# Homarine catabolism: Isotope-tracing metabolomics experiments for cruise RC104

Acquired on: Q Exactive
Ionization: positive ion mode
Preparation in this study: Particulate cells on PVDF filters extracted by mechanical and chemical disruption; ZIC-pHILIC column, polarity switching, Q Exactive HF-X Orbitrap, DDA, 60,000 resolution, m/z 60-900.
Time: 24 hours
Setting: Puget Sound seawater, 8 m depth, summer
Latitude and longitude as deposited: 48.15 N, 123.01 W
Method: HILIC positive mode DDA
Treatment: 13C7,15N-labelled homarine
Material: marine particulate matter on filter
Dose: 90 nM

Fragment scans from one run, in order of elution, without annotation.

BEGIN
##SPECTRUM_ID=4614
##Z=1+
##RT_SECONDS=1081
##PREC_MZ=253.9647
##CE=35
m/z          RA
=========================
53.8925      14
62.0674      12
70.0971      12
128.9538     41
148.1925     15
160.8365     14
204.8294     12
212.9385     100
217.8325     12
223.0098     14
230.9508     98
248.9401     20
248.9534     80
253.9664     15
END

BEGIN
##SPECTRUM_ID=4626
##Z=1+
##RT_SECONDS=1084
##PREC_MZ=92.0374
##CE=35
m/z          RA
=========================
52.0191      100
65.0268      24
70.0085      17
72.9766      13
END

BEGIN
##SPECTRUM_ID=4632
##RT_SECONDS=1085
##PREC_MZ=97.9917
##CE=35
m/z          RA
=========================
56.9656      100
74.9761      1
END

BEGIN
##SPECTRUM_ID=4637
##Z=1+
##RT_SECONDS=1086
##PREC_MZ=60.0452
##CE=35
m/z          RA
=========================
60.0451      100
60.0645      17
END

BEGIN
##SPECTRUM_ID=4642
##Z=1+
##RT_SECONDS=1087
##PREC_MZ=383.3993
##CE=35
m/z          RA
=========================
73.0403      69
73.0626      64
104.0020     64
158.0404     70
164.0863     73
193.1338     100
216.1217     80
277.7447     72
285.1877     73
379.9859     95
END

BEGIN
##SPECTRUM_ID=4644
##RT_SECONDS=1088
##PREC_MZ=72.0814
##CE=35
m/z          RA
=========================
53.0394      1
55.0550      25
56.0503      1
57.0581      9
72.0815      100
END

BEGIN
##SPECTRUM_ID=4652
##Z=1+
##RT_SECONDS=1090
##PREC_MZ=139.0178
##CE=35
m/z          RA
=========================
55.0669      6
56.9656      100
85.0942      7
97.9918      11
116.0023     15
125.9040     7
129.8548     7
END

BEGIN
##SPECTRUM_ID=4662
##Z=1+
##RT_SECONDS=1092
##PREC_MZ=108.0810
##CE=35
m/z          RA
=========================
60.9214      2
75.8762      2
81.0453      5
103.9815     2
108.0812     100
END

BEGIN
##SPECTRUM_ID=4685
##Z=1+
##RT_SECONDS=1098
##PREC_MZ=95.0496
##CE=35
m/z          RA
=========================
53.0394      2
54.0346      1
67.0550      5
72.0286      4
77.9926      3
82.0244      1
95.0497      100
END

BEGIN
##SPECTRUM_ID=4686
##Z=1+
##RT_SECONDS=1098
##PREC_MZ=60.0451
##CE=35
m/z          RA
=========================
60.0451      100
60.0645      14
END

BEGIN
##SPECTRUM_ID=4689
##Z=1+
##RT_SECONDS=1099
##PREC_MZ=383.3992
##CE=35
m/z          RA
=========================
54.0365      81
61.9528      72
67.0643      82
72.9889      72
85.8746      81
105.9615     77
117.8512     79
164.9174     91
193.1815     100
270.2213     79
351.8554     80
351.9721     85
END

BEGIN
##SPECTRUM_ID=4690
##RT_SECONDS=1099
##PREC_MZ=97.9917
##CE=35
m/z          RA
=========================
56.9656      100
74.9761      2
END

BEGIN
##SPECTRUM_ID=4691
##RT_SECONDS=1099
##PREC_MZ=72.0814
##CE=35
m/z          RA
=========================
55.0550      25
56.0503      1
57.0581      9
72.0815      100
END

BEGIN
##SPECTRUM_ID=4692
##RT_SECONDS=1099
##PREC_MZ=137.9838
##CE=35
m/z          RA
=========================
60.9798      33
61.0591      35
95.0608      36
96.9577      100
100.9092     31
114.9681     68
115.9887     34
END

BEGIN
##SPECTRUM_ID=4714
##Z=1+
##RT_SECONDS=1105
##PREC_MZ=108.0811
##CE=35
m/z          RA
=========================
58.9625      2
72.8752      2
73.0120      2
81.0453      3
108.0812     100
END

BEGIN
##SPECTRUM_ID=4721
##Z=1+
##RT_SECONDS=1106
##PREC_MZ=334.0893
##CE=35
m/z          RA
=========================
70.0515      3
73.0629      3
84.9254      3
123.8742     3
128.9537     18
204.2294     3
216.9837     4
219.2099     3
220.1544     13
222.9119     6
223.1349     3
246.0115     5
270.0474     5
272.3155     3
286.0419     10
288.0574     100
292.9045     5
304.0528     7
306.0681     76
310.9151     30
311.0422     4
311.0741     14
329.0846     9
END

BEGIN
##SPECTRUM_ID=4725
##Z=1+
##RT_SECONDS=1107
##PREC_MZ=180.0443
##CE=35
m/z          RA
=========================
56.9656      48
69.9207      2
72.8928      2
72.9163      2
72.9438      3
80.9729      2
85.0131      2
86.9724      2
97.9918      19
116.0022     59
134.0126     100
139.0181     4
147.9682     2
152.0231     31
156.9868     27
157.0285     17
162.0914     3
168.1223     2
174.9850     48
174.9978     10
175.0398     2
END

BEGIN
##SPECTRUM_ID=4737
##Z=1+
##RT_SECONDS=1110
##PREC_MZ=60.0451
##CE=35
m/z          RA
=========================
60.0452      100
60.0645      13
END

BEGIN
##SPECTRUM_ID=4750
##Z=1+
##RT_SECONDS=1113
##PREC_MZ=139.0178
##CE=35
m/z          RA
=========================
55.8914      7
56.9656      100
97.9919      11
116.0020     10
134.0125     19
END

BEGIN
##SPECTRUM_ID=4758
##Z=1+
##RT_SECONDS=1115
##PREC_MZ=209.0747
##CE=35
m/z          RA
=========================
52.9238      10
58.8894      9
72.9817      10
78.1055      9
79.0033      10
83.8863      10
91.0821      8
107.0210     8
123.1051     11
128.9537     24
174.0509     9
177.2262     10
209.0747     100
END

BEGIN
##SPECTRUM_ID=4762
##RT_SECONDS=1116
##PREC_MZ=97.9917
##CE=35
m/z          RA
=========================
56.9656      100
74.9761      1
END

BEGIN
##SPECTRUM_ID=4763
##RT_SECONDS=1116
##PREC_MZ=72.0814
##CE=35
m/z          RA
=========================
55.0550      25
56.0503      1
57.0581      9
72.0815      100
END

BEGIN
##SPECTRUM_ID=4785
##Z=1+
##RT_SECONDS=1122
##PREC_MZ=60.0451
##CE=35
m/z          RA
=========================
60.0451      100
60.0674      1
60.0816      1
END

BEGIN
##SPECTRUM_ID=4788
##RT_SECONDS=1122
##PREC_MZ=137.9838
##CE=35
m/z          RA
=========================
61.9874      34
72.9459      44
92.8697      37
95.0614      36
96.9577      100
114.9683     92
END

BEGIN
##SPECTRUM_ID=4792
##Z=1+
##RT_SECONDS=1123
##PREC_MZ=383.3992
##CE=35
m/z          RA
=========================
54.0313      6
58.0155      7
62.8872      7
73.0503      7
73.0848      7
128.9540     15
193.1342     10
214.1431     100
214.1560     21
232.1351     8
267.7633     8
273.8030     8
END

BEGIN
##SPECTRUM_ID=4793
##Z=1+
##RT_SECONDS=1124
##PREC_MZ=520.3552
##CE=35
m/z          RA
=========================
50.9679      45
53.9105      46
58.0898      44
67.0955      65
72.9275      66
128.9541     55
201.0139     56
222.0446     100
236.9660     47
282.9433     46
307.1089     63
309.0330     49
363.1714     98
419.2336     75
475.2980     58
END

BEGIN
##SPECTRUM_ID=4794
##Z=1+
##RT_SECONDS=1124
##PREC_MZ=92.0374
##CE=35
m/z          RA
=========================
52.0190      100
58.9661      19
62.0465      18
65.0269      21
73.0891      18
END

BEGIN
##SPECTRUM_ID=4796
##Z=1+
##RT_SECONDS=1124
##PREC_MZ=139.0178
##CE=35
m/z          RA
=========================
56.9656      100
65.0567      8
73.0667      6
76.9321      6
84.0854      7
97.9918      19
103.8960     7
112.0101     7
116.0023     12
118.9776     7
131.8460     6
134.0128     15
END

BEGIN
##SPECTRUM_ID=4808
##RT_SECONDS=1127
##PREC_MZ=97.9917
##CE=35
m/z          RA
=========================
56.9656      100
74.9760      1
END

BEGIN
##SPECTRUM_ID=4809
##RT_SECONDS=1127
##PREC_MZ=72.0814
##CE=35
m/z          RA
=========================
53.0394      1
55.0550      23
56.0503      1
57.0581      10
72.0815      100
END

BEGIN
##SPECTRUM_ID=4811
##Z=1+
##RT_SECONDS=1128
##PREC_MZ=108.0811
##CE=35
m/z          RA
=========================
76.0809      3
80.0502      3
81.0453      5
91.0471      2
108.0812     100
END

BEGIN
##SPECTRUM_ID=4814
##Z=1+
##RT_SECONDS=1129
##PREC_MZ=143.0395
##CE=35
m/z          RA
=========================
60.9585      6
72.0815      5
78.9977      3
95.0498      5
97.0081      19
97.0768      2
100.1127     5
102.0135     2
114.1154     14
120.0239     100
138.0342     15
143.0398     4
END

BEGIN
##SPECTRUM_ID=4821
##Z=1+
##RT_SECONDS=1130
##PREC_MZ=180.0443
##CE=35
m/z          RA
=========================
56.9656      46
67.0673      2
69.8818      3
97.9919      16
106.8821     2
116.0022     50
131.1154     2
134.0126     100
138.0549     2
152.0231     24
156.9870     27
157.0284     10
165.9828     2
174.9850     60
END

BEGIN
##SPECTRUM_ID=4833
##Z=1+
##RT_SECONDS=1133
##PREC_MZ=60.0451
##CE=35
m/z          RA
=========================
60.0451      100
60.0674      1
60.0815      1
END

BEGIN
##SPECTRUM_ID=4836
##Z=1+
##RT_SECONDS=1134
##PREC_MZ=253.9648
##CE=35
m/z          RA
=========================
69.9455      13
128.9535     49
134.8789     13
195.7829     13
211.9672     14
212.9386     81
226.9158     14
230.9486     71
248.9528     100
END

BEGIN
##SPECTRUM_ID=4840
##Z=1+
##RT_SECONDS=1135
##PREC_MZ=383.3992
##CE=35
m/z          RA
=========================
69.9204      11
72.9272      11
73.0348      10
76.1088      11
128.9538     10
148.8184     13
148.9031     12
149.1846     12
151.1887     11
193.1339     14
207.9125     12
215.7559     100
238.7280     12
297.8699     10
299.3542     14
340.6695     11
380.4128     12
END

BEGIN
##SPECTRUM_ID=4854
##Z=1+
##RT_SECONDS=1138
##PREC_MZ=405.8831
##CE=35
m/z          RA
=========================
72.9481      16
125.0896     23
133.0180     20
136.9949     21
146.0067     21
181.0297     24
190.1618     23
268.9085     72
292.9171     19
294.8874     100
338.8782     35
383.3887     22
END

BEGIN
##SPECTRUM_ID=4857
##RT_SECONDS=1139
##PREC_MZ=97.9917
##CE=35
m/z          RA
=========================
56.9656      100
74.9760      2
END

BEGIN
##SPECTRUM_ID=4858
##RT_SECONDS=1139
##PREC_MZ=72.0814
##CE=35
m/z          RA
=========================
53.0394      1
55.0550      24
56.0503      1
57.0581      8
72.0815      100
END

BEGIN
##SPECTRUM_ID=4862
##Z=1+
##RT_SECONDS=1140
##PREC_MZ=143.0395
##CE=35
m/z          RA
=========================
79.9885      3
80.0134      3
95.0496      6
97.0081      18
100.1126     5
102.0137     3
114.1155     17
120.0238     100
138.0342     12
143.0397     9
END

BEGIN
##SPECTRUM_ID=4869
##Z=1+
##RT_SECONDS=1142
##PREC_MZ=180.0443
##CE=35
m/z          RA
=========================
50.9242      2
56.9656      40
57.0707      3
65.0621      2
69.0879      2
74.0793      3
75.9115      2
89.9758      2
97.9918      17
116.0023     47
134.0127     100
138.0549     3
139.0179     6
152.0231     28
156.9869     32
157.0287     12
174.9850     64
174.9975     9
END

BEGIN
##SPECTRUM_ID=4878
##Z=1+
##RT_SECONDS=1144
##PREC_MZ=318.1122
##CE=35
m/z          RA
=========================
128.9536     12
155.0175     9
206.9328     9
207.8615     11
219.0177     16
219.1240     9
224.9449     13
230.0331     11
248.0440     31
254.0339     21
270.0643     11
272.0442     13
288.0753     14
290.0905     72
292.8619     14
294.9189     16
294.9378     20
295.0957     54
313.1064     100
END

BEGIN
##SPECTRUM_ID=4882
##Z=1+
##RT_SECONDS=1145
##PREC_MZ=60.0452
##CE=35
m/z          RA
=========================
60.0451      100
60.0674      1
60.0815      2
END

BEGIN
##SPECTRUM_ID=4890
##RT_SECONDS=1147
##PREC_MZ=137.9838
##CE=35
m/z          RA
=========================
56.9654      35
70.0795      39
89.0650      41
95.0610      44
96.9578      100
114.9681     79
END

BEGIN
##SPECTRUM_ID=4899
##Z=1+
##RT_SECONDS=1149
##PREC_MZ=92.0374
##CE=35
m/z          RA
=========================
52.0190      100
65.0267      19
67.0598      19
72.8896      14
END

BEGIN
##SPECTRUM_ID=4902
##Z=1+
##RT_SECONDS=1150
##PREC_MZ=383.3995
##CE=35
m/z          RA
=========================
61.8985      45
72.8943      36
72.9531      38
73.0217      40
73.0386      45
103.9598     44
112.8538     48
120.1118     44
128.9535     68
165.0054     47
193.1336     100
226.9362     47
226.9530     54
239.8643     52
267.9762     51
280.2167     44
323.0375     51
354.7928     48
END

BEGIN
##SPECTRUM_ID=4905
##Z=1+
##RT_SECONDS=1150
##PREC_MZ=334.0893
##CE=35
m/z          RA
=========================
62.9376      3
68.0270      3
72.9591      4
109.0705     3
128.9537     15
166.9748     4
178.9564     3
197.8004     3
216.9839     4
217.1565     11
217.1696     11
222.9120     4
234.9954     5
246.0118     5
286.0423     14
288.0575     100
288.9338     4
292.9040     8
294.3410     3
304.0529     6
306.0682     83
310.9146     40
311.0424     4
311.0743     7
328.9238     3
329.0843     4
END

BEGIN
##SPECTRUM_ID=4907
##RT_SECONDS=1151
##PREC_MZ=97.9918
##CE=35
m/z          RA
=========================
56.9656      100
74.9759      1
END

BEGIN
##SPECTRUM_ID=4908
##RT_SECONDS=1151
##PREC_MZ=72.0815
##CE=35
m/z          RA
=========================
53.0394      1
55.0550      25
56.0502      1
57.0581      8
72.0815      100
END

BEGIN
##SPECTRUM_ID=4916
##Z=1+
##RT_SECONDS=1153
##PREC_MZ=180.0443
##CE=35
m/z          RA
=========================
56.9656      45
60.0564      3
68.0674      2
74.0791      6
82.9225      2
86.8712      2
97.9918      16
116.0022     40
121.0876     3
134.0126     100
139.0178     4
152.0231     27
154.9572     2
156.9869     28
157.0286     8
174.9850     67
174.9975     17
175.0392     3
END

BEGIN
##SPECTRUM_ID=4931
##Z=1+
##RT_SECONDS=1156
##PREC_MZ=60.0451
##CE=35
m/z          RA
=========================
60.0452      100
60.0815      1
END
